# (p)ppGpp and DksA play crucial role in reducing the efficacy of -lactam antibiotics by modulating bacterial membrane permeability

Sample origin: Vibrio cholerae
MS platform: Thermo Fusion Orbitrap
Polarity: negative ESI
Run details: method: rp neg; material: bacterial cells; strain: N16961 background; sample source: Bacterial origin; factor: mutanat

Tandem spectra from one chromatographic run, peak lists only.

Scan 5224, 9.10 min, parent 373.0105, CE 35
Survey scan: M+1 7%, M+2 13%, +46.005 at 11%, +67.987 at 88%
61.9880	9
92.9955	10
174.9555	7
178.9921	8
192.9888	11
198.9984	10
206.9876	5
228.9891	100
237.1104	6
242.9862	35
247.0000	6
248.9953	82
249.2094	5
264.9901	6
266.9862	10
269.0016	52
272.9793	9
289.0079	14
312.9905	6
322.9174	4
332.9990	6

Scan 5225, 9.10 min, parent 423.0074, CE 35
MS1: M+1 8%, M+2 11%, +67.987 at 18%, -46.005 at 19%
61.9879	10
116.9952	4
150.9464	4
170.8357	3
228.9887	10
236.9648	3
248.9954	12
254.9875	3
256.9843	4
278.9860	100
298.9920	72
318.9988	35
325.3010	3
339.0050	10
362.9880	5

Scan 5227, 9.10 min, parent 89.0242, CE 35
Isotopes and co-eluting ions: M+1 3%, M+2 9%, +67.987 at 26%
52.2062	17
61.1005	14
67.9444	16
89.0240	100

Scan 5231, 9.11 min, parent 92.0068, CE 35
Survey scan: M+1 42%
52.6905	88
58.1712	83
71.9978	79
77.0857	83
77.8213	100
78.5066	95
78.7801	78
80.3235	90
84.4837	86
84.9599	81
88.1721	93

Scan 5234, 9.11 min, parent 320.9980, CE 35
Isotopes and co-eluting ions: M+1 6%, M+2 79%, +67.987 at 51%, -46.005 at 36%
50.9669	22
58.9741	22
92.9953	41
96.9595	76
116.9281	48
116.9950	26
166.9928	31
170.9864	33
186.9989	23
194.9872	26
216.9891	100
232.9844	55
236.9950	55
240.9889	40
260.9795	46
260.9943	29
280.9851	38

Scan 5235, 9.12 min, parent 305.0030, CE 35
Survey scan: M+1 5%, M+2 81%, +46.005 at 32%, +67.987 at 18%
61.9880	28
99.0950	20
146.9606	34
149.9767	20
149.9971	23
150.0039	23
150.0109	29
154.9920	72
174.9984	23
178.9919	74
216.9890	98
220.9839	24
237.1105	32
244.9838	100
245.0036	24
260.3109	21
264.9901	87
284.9977	22

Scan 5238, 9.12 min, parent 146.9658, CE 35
61.9881	100

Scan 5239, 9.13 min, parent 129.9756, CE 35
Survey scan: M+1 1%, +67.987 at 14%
61.9880	100

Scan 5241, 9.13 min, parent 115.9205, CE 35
72.0143	9
99.9254	100
113.0978	9
115.9203	57

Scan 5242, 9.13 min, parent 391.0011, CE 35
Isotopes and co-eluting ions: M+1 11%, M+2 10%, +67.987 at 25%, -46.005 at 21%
61.9880	14
102.9564	5
116.9951	3
119.9466	15
129.9751	7
216.9889	23
244.9841	5
264.9901	4
266.9859	100
267.9890	4
286.9922	50
306.9990	9
330.9825	4

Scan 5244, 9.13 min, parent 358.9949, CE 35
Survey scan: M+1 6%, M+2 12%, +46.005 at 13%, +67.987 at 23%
61.9878	8
68.9952	5
92.9954	15
130.9920	6
166.9926	3
204.9889	8
232.9839	8
252.9905	5
254.9859	100
274.9925	20
278.9875	5

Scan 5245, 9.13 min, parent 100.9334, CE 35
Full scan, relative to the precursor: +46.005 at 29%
50.2751	89
59.8582	88
66.7235	100

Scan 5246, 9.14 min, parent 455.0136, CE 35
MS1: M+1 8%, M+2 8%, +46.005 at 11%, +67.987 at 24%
61.9879	6
112.9850	6
227.2009	5
240.9895	9
268.9832	4
290.9859	100
304.9822	6
310.9922	45
311.9954	4
330.9987	32
332.0029	3
351.0042	10
374.9871	6
439.6869	3

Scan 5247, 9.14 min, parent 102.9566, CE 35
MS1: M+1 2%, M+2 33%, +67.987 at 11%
53.9284	78
68.1893	74
69.1960	71
69.3350	84
70.3768	90
72.2511	100
76.0349	79
77.7215	89
80.6171	83
96.5892	93

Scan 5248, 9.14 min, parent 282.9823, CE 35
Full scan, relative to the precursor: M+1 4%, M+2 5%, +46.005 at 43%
61.9880	35
68.9954	100
89.0240	9
112.9852	64
118.9920	15
146.9655	16
167.0632	5
194.9881	5
270.7373	5

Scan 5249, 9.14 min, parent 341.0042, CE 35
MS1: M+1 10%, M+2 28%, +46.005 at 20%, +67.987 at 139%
53.9870	9
61.9879	41
119.9464	13
126.1694	10
129.9593	10
130.9922	26
146.9654	23
180.9889	27
181.0164	9
192.9891	19
203.1971	10
204.9887	18
212.9870	9
214.9929	15
216.9890	92
222.0054	10
230.9857	100
236.9953	66
254.9855	25
257.0013	17
280.9856	18
281.0018	12
320.9792	15

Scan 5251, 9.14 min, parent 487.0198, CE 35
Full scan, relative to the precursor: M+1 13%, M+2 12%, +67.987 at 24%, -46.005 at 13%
61.9881	18
62.8864	4
76.9614	4
97.9251	4
129.9752	7
143.1333	4
146.9656	23
176.9203	4
252.9891	9
266.9848	8
272.9948	7
288.1116	4
302.9858	100
313.0081	4
316.9829	11
318.9832	4
322.9924	89
340.9822	4
342.9986	51
363.0047	26
383.0102	12
386.9903	5
406.9956	6
440.1897	4

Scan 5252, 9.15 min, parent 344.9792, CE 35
61.9881	38
61.9895	6
68.9758	6
149.9724	8
150.0052	7
208.9355	8
280.9829	100
285.0166	6
304.9825	30
313.7533	7

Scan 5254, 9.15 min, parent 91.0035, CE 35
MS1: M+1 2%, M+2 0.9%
50.2105	83
52.0554	83
54.6482	100
61.6128	87
61.7259	87
65.3590	90
77.1542	94
79.5597	95
84.5035	99

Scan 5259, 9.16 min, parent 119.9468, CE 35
60.8187	5
61.9880	100
66.4677	4
70.9214	5
97.0542	4

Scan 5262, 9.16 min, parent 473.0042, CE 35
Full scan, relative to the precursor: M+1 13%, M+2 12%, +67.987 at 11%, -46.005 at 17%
57.9576	3
61.9879	10
204.9893	4
278.9863	15
280.1651	3
298.9923	6
306.9808	6
328.9826	100
348.9888	55
368.9953	23
389.0003	6
392.9789	6
409.0079	4
414.8727	3

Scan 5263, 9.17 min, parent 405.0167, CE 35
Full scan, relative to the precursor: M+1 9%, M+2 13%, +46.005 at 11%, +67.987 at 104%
61.9879	29
92.9953	12
117.1344	7
153.9272	7
169.2158	7
192.9892	10
204.9890	19
232.9840	10
240.9892	97
254.9858	74
256.9839	9
260.9955	100
274.9918	13
281.0013	73
284.9780	7
298.9759	13
301.0077	34
307.3729	7
318.9810	16
320.9777	16
335.2440	7

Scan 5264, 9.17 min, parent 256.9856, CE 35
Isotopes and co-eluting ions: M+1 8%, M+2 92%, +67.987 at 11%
61.9880	100
74.9114	47
83.0233	45
92.9954	92
201.7744	49
215.7862	51
236.9783	44
243.1641	42
251.9939	45

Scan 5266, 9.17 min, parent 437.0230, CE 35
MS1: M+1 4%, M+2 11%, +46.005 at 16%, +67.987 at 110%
54.0183	7
61.9880	39
63.0258	8
136.9321	12
154.9924	12
164.9270	27
174.9554	20
192.9892	10
216.9888	33
232.9140	19
252.9892	56
264.9893	9
266.9861	67
268.9851	10
272.9952	100
282.9793	8
286.9920	13
290.9854	16
293.0017	65
304.9829	22
306.9976	8
313.0071	35
316.9857	9
332.9773	26
333.0159	13
336.9924	9
352.9837	12

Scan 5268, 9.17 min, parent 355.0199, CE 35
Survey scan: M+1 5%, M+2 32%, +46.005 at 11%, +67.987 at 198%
51.9059	14
85.9337	14
96.8620	13
140.9957	18
150.9468	21
154.9919	28
190.9922	50
204.9890	65
210.9981	72
216.9886	26
220.9839	16
228.9892	28
231.0048	100
242.9873	13
251.0107	38
254.9886	21
257.7660	13
266.9859	44
270.9811	51
274.9952	18
294.9809	44
295.0007	29
311.7574	14
314.9879	20

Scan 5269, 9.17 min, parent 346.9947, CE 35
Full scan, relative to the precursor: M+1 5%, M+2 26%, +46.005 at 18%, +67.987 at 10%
61.9878	27
68.9952	69
98.9495	15
102.9564	20
112.9850	70
130.9920	100
144.9909	22
145.0054	17
149.9800	21
149.9869	25
150.0010	20
150.0077	26
164.9956	18
194.9876	25
196.8000	17
197.7765	17
200.9971	22
222.9981	19
238.9932	16
266.9890	23
279.0509	17
286.9937	23
306.9807	21
327.8723	19

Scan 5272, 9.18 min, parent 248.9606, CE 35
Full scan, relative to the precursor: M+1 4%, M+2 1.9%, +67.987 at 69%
92.9195	3
112.9852	100

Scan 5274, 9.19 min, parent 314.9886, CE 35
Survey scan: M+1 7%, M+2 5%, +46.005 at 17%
68.9954	100
112.9852	79
130.9920	4

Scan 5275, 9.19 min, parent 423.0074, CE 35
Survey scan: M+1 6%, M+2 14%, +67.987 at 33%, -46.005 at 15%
61.9879	15
68.9953	4
195.0419	4
214.9931	3
218.9818	5
228.9890	13
232.9841	4
242.9855	6
248.9954	10
256.9844	6
266.9878	5
267.0065	4
276.9904	4
278.9858	100
292.9828	9
296.9966	8
298.9921	83
318.9987	44
320.0017	5
339.0049	13
342.9808	5
362.9872	6
410.7015	4

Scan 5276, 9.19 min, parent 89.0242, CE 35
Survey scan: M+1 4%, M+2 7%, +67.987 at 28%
66.4630	13
89.0241	100

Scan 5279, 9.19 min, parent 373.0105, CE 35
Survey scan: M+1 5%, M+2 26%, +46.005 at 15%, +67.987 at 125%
61.9880	10
76.0920	7
163.8369	6
174.9553	14
178.9925	14
192.9888	14
216.9892	10
220.9845	7
228.9890	100
229.9924	7
242.9856	65
248.9955	83
258.9798	8
266.9861	23
269.0014	46
286.9750	9
289.0081	12
292.9847	11
332.9776	9
332.9985	6
363.2878	7

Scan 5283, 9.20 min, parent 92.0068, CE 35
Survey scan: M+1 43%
50.8166	85
62.4426	86
70.5586	100
77.5176	82
81.4770	85

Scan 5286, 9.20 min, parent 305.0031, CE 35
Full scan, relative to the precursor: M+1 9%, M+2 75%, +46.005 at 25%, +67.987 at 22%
61.9880	46
116.9954	22
146.9607	19
149.9986	28
150.0055	27
154.9921	67
174.9558	20
178.9922	55
189.7947	20
216.9891	100
218.9415	19
240.9903	41
244.9840	74
264.9904	60
284.9966	37

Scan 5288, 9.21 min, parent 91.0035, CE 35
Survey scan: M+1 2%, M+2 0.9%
59.7790	100
59.7933	86
65.6965	81
84.5939	96

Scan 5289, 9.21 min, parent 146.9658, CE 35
61.9880	100

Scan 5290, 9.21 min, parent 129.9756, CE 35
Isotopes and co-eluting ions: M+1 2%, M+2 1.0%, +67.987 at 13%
61.9881	100

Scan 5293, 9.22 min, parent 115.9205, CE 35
53.1670	9
53.3577	12
66.2059	10
74.5279	9
86.4131	12
99.4036	11
99.9254	100
111.9072	11
115.9203	73

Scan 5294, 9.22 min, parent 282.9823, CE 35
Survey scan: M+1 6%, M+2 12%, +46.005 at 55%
57.9324	12
61.9880	85
68.9954	100
70.8947	10
89.0240	14
112.9852	67
113.8653	11
146.9654	20
150.8090	11
242.9884	15

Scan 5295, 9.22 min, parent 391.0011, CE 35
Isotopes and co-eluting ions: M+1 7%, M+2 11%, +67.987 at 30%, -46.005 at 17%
61.9881	17
102.9561	5
119.9468	17
129.9753	4
192.9887	3
216.9891	18
244.9842	4
254.9869	3
255.2329	4
264.9904	7
266.9860	100
286.9922	55
306.9979	16
307.0554	3
310.9754	5
310.9936	4
330.9810	4

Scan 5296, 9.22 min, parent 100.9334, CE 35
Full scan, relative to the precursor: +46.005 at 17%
56.9083	100
97.2135	97
